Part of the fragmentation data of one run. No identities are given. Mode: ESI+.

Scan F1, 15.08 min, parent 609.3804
Very strong [50-100%]:
184.074 / 590.531 / 591.482
Strong [20-50%]:
550.845 / 592.565
Medium [5-20%]:
185.112 / 407.986 / 419.315 / 475.433 / 524.107 / 525.098 / 549.342 / 551.644 / 553.456 / 565.048
Weak [0-5%]:
459.301 / 548.260 / 579.347

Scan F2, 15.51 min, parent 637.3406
Very strong [50-100%]:
637.344
Strong [20-50%]:
431.175
Medium [5-20%]:
311.141 / 337.193 / 367.204 / 375.112
Weak [0-5%]:
243.018 / 255.079 / 281.130 / 297.125 / 353.188 / 368.207 / 385.214 / 432.179 / 449.131

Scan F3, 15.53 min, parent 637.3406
Very strong [50-100%]:
431.091
Strong [20-50%]:
375.057
Medium [5-20%]:
367.185 / 581.216
Weak [0-5%]:
281.080 / 311.113 / 337.169 / 353.144 / 385.182 / 417.123

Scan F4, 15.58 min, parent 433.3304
Very strong [50-100%]:
98.984 / 149.023
Medium [5-20%]:
128.953 / 164.922 / 167.071 / 208.953 / 210.950 / 320.924 / 351.153 / 433.328
Weak [0-5%]:
104.033 / 133.085 / 141.887 / 162.043 / 425.103

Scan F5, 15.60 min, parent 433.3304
Very strong [50-100%]:
127.063 / 141.115 / 275.089 / 289.172
Strong [20-50%]:
85.089 / 148.963
Medium [5-20%]:
99.085 / 293.194 / 307.234 / 320.895 / 322.906 / 351.064 / 373.255 / 375.096 / 397.264 / 415.339 / 416.246
Weak [0-5%]:
274.013

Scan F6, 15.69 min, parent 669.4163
Very strong [50-100%]:
611.275 / 669.410
Strong [20-50%]:
651.418
Medium [5-20%]:
606.230 / 633.608 / 652.490
Weak [0-5%]:
367.773 / 409.503 / 543.977 / 583.300 / 587.173 / 588.655 / 609.372 / 613.484 / 632.617 / 660.120

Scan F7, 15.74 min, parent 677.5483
Very strong [50-100%]:
184.073
Strong [20-50%]:
185.077
Medium [5-20%]:
186.078

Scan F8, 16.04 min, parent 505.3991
Very strong [50-100%]:
496.910
Strong [20-50%]:
445.079
Medium [5-20%]:
329.353 / 357.220 / 410.094 / 419.986 / 421.043 / 422.970 / 447.414 / 449.400 / 461.104 / 463.456 / 486.505 / 488.538 / 489.345 / 496.119 / 497.536 / 499.348

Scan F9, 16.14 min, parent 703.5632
Very strong [50-100%]:
184.102
Strong [20-50%]:
185.006
Medium [5-20%]:
684.638
Weak [0-5%]:
186.051 / 685.621

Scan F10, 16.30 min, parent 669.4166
Very strong [50-100%]:
611.341
Medium [5-20%]:
610.663
Weak [0-5%]:
544.529 / 584.180 / 612.272

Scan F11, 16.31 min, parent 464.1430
Very strong [50-100%]:
343.015
Strong [20-50%]:
361.026 / 431.086
Medium [5-20%]:
124.858 / 147.065 / 149.045 / 151.042 / 225.867 / 236.237 / 341.020 / 342.017 / 359.029 / 387.097
Weak [0-5%]:
105.054 / 157.896 / 179.927 / 259.839 / 288.335

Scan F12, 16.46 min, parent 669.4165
Very strong [50-100%]:
611.426
Medium [5-20%]:
651.383 / 652.625 / 660.858
Weak [0-5%]:
274.752 / 441.219 / 521.377 / 550.066 / 557.277 / 567.509 / 573.374 / 583.855 / 609.536 / 613.212 / 623.861 / 638.496

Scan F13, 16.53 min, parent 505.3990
Very strong [50-100%]:
487.407 / 496.970
Strong [20-50%]:
488.391
Medium [5-20%]:
376.371 / 385.459 / 393.076 / 419.918 / 420.996 / 422.494 / 423.231 / 429.350 / 433.379 / 445.318 / 447.286 / 461.278 / 463.374 / 486.546
Weak [0-5%]:
446.069

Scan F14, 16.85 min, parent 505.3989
Very strong [50-100%]:
496.979
Strong [20-50%]:
487.361 / 488.331
Medium [5-20%]:
263.288 / 320.022 / 347.354 / 351.218 / 364.256 / 433.365 / 445.121 / 447.263 / 486.577 / 496.274 / 497.797
Weak [0-5%]:
174.030 / 266.082 / 423.346 / 446.500

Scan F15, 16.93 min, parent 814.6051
Very strong [50-100%]:
184.073 / 631.470
Strong [20-50%]:
146.981
Medium [5-20%]:
213.198 / 609.489 / 656.580 / 688.952 / 748.262 / 755.454

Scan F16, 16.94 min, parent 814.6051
Very strong [50-100%]:
755.518
Strong [20-50%]:
756.575
Medium [5-20%]:
631.533 / 796.651
Weak [0-5%]:
629.727 / 754.589

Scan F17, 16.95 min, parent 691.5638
Very strong [50-100%]:
184.073
Strong [20-50%]:
185.077
Medium [5-20%]:
186.078
Weak [0-5%]:
125.000

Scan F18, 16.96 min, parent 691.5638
Very strong [50-100%]:
184.041
Strong [20-50%]:
185.001
Medium [5-20%]:
672.594
Weak [0-5%]:
673.600

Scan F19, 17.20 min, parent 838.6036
Very strong [50-100%]:
778.579 / 780.587
Strong [20-50%]:
653.681 / 779.473
Medium [5-20%]:
502.360 / 524.360 / 584.256 / 655.557 / 802.620 / 803.699
Weak [0-5%]:
184.102 / 476.373 / 478.348 / 786.563 / 791.519

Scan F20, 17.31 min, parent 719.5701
Very strong [50-100%]:
184.033
Strong [20-50%]:
595.475
Medium [5-20%]:
701.582

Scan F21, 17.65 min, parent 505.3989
Very strong [50-100%]:
487.516 / 496.861 / 505.399
Strong [20-50%]:
497.490
Medium [5-20%]:
281.079 / 282.865 / 387.123 / 421.063 / 445.285 / 446.361 / 449.326 / 450.186 / 475.218 / 488.707 / 496.068
Weak [0-5%]:
338.669 / 447.226 / 469.452

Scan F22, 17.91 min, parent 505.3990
Very strong [50-100%]:
447.281 / 487.343 / 496.831
Strong [20-50%]:
445.420 / 449.411 / 451.467 / 488.405 / 497.583
Medium [5-20%]:
221.130 / 355.154 / 393.280 / 417.296 / 419.954 / 420.984 / 442.966 / 456.255 / 469.796 / 499.111

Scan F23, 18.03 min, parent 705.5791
Very strong [50-100%]:
184.102
Medium [5-20%]:
184.987 / 686.579
Weak [0-5%]:
687.570

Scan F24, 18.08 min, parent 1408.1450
Very strong [50-100%]:
184.073
Medium [5-20%]:
125.000 / 185.077
Weak [0-5%]:
98.984

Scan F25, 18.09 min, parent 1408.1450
Very strong [50-100%]:
703.765 / 704.570 / 886.745 / 887.640
Strong [20-50%]:
705.458
Medium [5-20%]:
888.558
Weak [0-5%]:
685.600 / 686.616 / 717.644 / 718.649 / 889.552

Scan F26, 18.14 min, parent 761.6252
Very strong [50-100%]:
183.970 / 703.565 / 743.703
Strong [20-50%]:
523.229 / 702.286
Medium [5-20%]:
184.983 / 462.815 / 478.471 / 526.359 / 551.354 / 564.113 / 577.520 / 634.415 / 637.630 / 725.584 / 732.789 / 742.626 / 744.675

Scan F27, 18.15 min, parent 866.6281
Very strong [50-100%]:
808.556
Strong [20-50%]:
807.392
Medium [5-20%]:
848.610 / 849.700 / 866.634
Weak [0-5%]:
347.139 / 521.472 / 626.351 / 828.577

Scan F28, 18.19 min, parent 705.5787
Very strong [50-100%]:
184.059
Strong [20-50%]:
184.993
Medium [5-20%]:
686.564
Weak [0-5%]:
687.553

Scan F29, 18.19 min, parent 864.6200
Very strong [50-100%]:
806.559 / 846.562
Medium [5-20%]:
520.583 / 521.504 / 522.489
Weak [0-5%]:
805.525

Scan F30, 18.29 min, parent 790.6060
Very strong [50-100%]:
184.039
Strong [20-50%]:
732.643
Medium [5-20%]:
476.395 / 524.361 / 649.430 / 731.544 / 754.631 / 755.512
Weak [0-5%]:
478.357 / 526.326 / 662.205 / 773.673

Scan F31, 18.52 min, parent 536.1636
Very strong [50-100%]:
281.051
Strong [20-50%]:
147.066 / 149.045 / 299.062 / 415.037
Medium [5-20%]:
221.085 / 223.064 / 326.966 / 341.018 / 344.977 / 359.029
Weak [0-5%]:
225.043

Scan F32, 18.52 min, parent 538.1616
Very strong [50-100%]:
149.045 / 281.051 / 283.048 / 417.035
Strong [20-50%]:
147.066 / 282.051 / 299.061 / 301.059 / 343.016
Medium [5-20%]:
151.041 / 221.084 / 223.069 / 300.062 / 326.967 / 328.962 / 341.018 / 346.974 / 416.038

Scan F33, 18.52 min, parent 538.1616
Very strong [50-100%]:
521.077
Strong [20-50%]:
505.051 / 520.196
Medium [5-20%]:
281.053 / 282.047 / 283.019 / 504.054

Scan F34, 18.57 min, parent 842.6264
Very strong [50-100%]:
784.649 / 804.504
Strong [20-50%]:
783.521
Medium [5-20%]:
782.704 / 805.553
Weak [0-5%]:
657.703 / 824.605

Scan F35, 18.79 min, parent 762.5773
Very strong [50-100%]:
184.073
Strong [20-50%]:
185.077 / 186.078
Weak [0-5%]:
125.000 / 187.081

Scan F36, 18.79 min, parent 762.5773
Very strong [50-100%]:
184.082
Strong [20-50%]:
185.035 / 186.029
Medium [5-20%]:
187.048

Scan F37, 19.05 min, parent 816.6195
Very strong [50-100%]:
183.967
Strong [20-50%]:
674.816 / 675.621 / 758.601
Medium [5-20%]:
502.298 / 503.475 / 504.349 / 505.381 / 526.299 / 550.339 / 631.583 / 757.657 / 799.632
Weak [0-5%]:
506.452 / 527.439 / 664.248 / 756.680 / 797.797

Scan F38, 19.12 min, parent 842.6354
Very strong [50-100%]:
184.073 / 659.499
Strong [20-50%]:
146.982 / 637.518
Medium [5-20%]:
502.330 / 783.488
Weak [0-5%]:
513.240

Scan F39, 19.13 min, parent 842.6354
Very strong [50-100%]:
783.548
Strong [20-50%]:
784.647
Medium [5-20%]:
659.508 / 782.673

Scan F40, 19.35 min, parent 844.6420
Very strong [50-100%]:
184.073
Medium [5-20%]:
146.982 / 601.519 / 623.499 / 661.516 / 822.532
Weak [0-5%]:
125.000 / 478.326 / 528.345 / 785.512

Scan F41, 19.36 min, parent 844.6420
Very strong [50-100%]:
785.617 / 786.748 / 806.653
Strong [20-50%]:
661.517 / 784.741 / 807.638
Medium [5-20%]:
184.036 / 478.305 / 528.563 / 759.765
Weak [0-5%]:
808.570

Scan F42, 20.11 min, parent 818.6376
Very strong [50-100%]:
184.067 / 759.569 / 760.628
Strong [20-50%]:
758.578
Weak [0-5%]:
506.452 / 552.435 / 675.765 / 677.397 / 689.918 / 800.738 / 801.713

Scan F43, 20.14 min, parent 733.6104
Very strong [50-100%]:
184.082
Medium [5-20%]:
185.021 / 714.611
Weak [0-5%]:
715.650

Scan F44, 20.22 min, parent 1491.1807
Very strong [50-100%]:
731.638 / 760.628 / 943.655
Medium [5-20%]:
732.622 / 761.608 / 774.640 / 944.590
Weak [0-5%]:
745.631

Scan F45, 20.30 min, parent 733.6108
Very strong [50-100%]:
184.015
Medium [5-20%]:
185.020 / 714.576

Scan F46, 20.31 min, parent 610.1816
Very strong [50-100%]:
355.070
Strong [20-50%]:
221.084 / 281.051
Medium [5-20%]:
147.066 / 149.045 / 239.095 / 266.999 / 285.010 / 299.062 / 400.985 / 415.037
Weak [0-5%]:
326.966 / 418.995

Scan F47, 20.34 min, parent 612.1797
Very strong [50-100%]:
355.070 / 357.067
Strong [20-50%]:
221.084 / 281.051 / 356.070 / 402.982
Medium [5-20%]:
147.065 / 149.045 / 222.085 / 223.081 / 266.999 / 268.996 / 282.052 / 283.048 / 285.009 / 287.007 / 299.062 / 417.034

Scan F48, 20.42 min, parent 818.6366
Very strong [50-100%]:
183.984 / 676.105 / 677.084 / 759.502 / 760.565
Strong [20-50%]:
504.330 / 506.416
Medium [5-20%]:
505.388 / 507.380 / 526.346 / 527.396 / 552.351 / 633.706 / 635.285 / 666.013 / 675.333 / 758.602
Weak [0-5%]:
516.433

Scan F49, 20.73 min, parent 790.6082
Very strong [50-100%]:
184.073
Strong [20-50%]:
185.077 / 186.078
Medium [5-20%]:
187.081
Weak [0-5%]:
125.000

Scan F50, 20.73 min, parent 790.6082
Very strong [50-100%]:
184.060
Strong [20-50%]:
185.063 / 186.038
Medium [5-20%]:
187.118

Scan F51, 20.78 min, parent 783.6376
Very strong [50-100%]:
183.996
Medium [5-20%]:
724.549 / 765.760
Weak [0-5%]:
600.584

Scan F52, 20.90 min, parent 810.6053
Very strong [50-100%]:
184.043 / 750.493
Strong [20-50%]:
751.471
Medium [5-20%]:
626.484 / 627.573 / 749.559 / 792.631
Weak [0-5%]:
185.017

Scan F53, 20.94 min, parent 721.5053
Very strong [50-100%]:
184.073
Strong [20-50%]:
185.077
Medium [5-20%]:
186.078
Weak [0-5%]:
281.302

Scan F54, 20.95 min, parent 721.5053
Very strong [50-100%]:
184.043
Strong [20-50%]:
185.079
Medium [5-20%]:
186.143 / 280.349 / 283.280 / 596.580 / 597.619 / 598.700 / 663.462
Weak [0-5%]:
281.301 / 480.186 / 575.582

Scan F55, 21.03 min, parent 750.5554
Very strong [50-100%]:
184.073
Strong [20-50%]:
146.982 / 185.077
Medium [5-20%]:
186.078 / 361.274 / 626.520
Weak [0-5%]:
387.288 / 603.537 / 604.539 / 625.514 / 707.497

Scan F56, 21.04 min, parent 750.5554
Very strong [50-100%]:
184.022 / 625.531 / 626.521
Strong [20-50%]:
390.211
Medium [5-20%]:
185.041 / 361.248 / 364.274 / 603.594 / 609.638 / 706.491 / 707.528 / 732.502
Weak [0-5%]:
387.259 / 392.327 / 604.668

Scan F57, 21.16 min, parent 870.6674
Very strong [50-100%]:
184.073
Medium [5-20%]:
189.796 / 197.168 / 231.271 / 452.412 / 476.520 / 480.160 / 544.658 / 605.154 / 619.693 / 627.481 / 713.358
Weak [0-5%]:
228.076 / 249.020 / 558.151

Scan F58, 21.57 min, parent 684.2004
Very strong [50-100%]:
341.017 / 355.070
Strong [20-50%]:
221.084 / 359.028 / 429.088
Medium [5-20%]:
147.066 / 149.045 / 207.032 / 223.064 / 225.043 / 239.095 / 266.999 / 281.051 / 285.009 / 299.062 / 400.984 / 475.002

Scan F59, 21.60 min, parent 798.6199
Very strong [50-100%]:
184.036
Medium [5-20%]:
185.015

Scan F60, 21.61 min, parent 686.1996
Very strong [50-100%]:
221.084 / 341.017 / 342.018 / 343.015 / 355.070
Strong [20-50%]:
147.065 / 149.045 / 222.085 / 225.043 / 281.051 / 356.070 / 357.067 / 359.028 / 360.029 / 361.026 / 431.087
Medium [5-20%]:
207.032 / 285.010

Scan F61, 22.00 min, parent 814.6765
Very strong [50-100%]:
184.154
Medium [5-20%]:
185.012 / 185.999 / 795.786
Weak [0-5%]:
796.721

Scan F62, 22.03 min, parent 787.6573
Very strong [50-100%]:
184.028
Strong [20-50%]:
185.063 / 769.636
Medium [5-20%]:
186.050

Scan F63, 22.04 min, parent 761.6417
Very strong [50-100%]:
184.060
Medium [5-20%]:
184.999 / 742.644

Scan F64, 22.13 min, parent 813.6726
Very strong [50-100%]:
184.100
Strong [20-50%]:
185.044 / 795.798
Medium [5-20%]:
186.052
Weak [0-5%]:
784.155

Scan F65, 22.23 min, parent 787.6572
Very strong [50-100%]:
184.027
Medium [5-20%]:
185.007 / 186.039 / 769.659

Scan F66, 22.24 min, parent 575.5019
Very strong [50-100%]:
313.281 / 319.247 / 575.510
Strong [20-50%]:
239.207 / 245.214 / 263.210
Medium [5-20%]:
135.089 / 149.119 / 163.139 / 175.155 / 189.130 / 294.296 / 301.257 / 335.236 / 339.267 / 483.455 / 501.443 / 558.549

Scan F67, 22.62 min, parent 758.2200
Very strong [50-100%]:
281.051 / 341.018
Strong [20-50%]:
147.066 / 149.045 / 184.073 / 221.084 / 299.062 / 355.070 / 359.029 / 415.037
Medium [5-20%]:
207.033 / 225.043 / 239.095 / 266.999 / 285.010 / 326.966 / 344.977 / 429.088

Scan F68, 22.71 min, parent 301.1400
Very strong [50-100%]:
283.282
Medium [5-20%]:
245.160
Weak [0-5%]:
170.974

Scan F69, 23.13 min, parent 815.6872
Very strong [50-100%]:
184.065
Strong [20-50%]:
185.034 / 797.751
Medium [5-20%]:
186.039 / 796.738 / 806.711
Weak [0-5%]:
513.914 / 604.699

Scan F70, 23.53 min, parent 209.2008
Very strong [50-100%]:
149.025 / 167.012 / 191.062
Strong [20-50%]:
139.163 / 182.164

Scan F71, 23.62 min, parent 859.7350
Very strong [50-100%]:
184.073
Medium [5-20%]:
781.572 / 841.621
Weak [0-5%]:
104.107 / 125.000 / 385.275 / 386.274 / 526.345 / 585.419 / 640.607 / 676.524 / 764.588

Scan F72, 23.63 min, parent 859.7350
Very strong [50-100%]:
474.402 / 823.608 / 824.591 / 841.166 / 841.786
Strong [20-50%]:
184.041 / 413.234 / 469.366 / 475.376 / 621.434 / 676.578 / 799.577 / 800.588
Medium [5-20%]:
385.331 / 585.491 / 781.604 / 825.683 / 842.796

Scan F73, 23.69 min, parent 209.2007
Very strong [50-100%]:
149.030 / 167.040 / 191.003
Strong [20-50%]:
139.116
Medium [5-20%]:
100.115

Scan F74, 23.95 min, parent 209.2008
Very strong [50-100%]:
149.022 / 167.052 / 191.027
Strong [20-50%]:
139.098 / 182.225

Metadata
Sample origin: Homo sapiens
Material: plasma
Method: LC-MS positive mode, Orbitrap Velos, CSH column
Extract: modified Folch chloroform/methanol
Study: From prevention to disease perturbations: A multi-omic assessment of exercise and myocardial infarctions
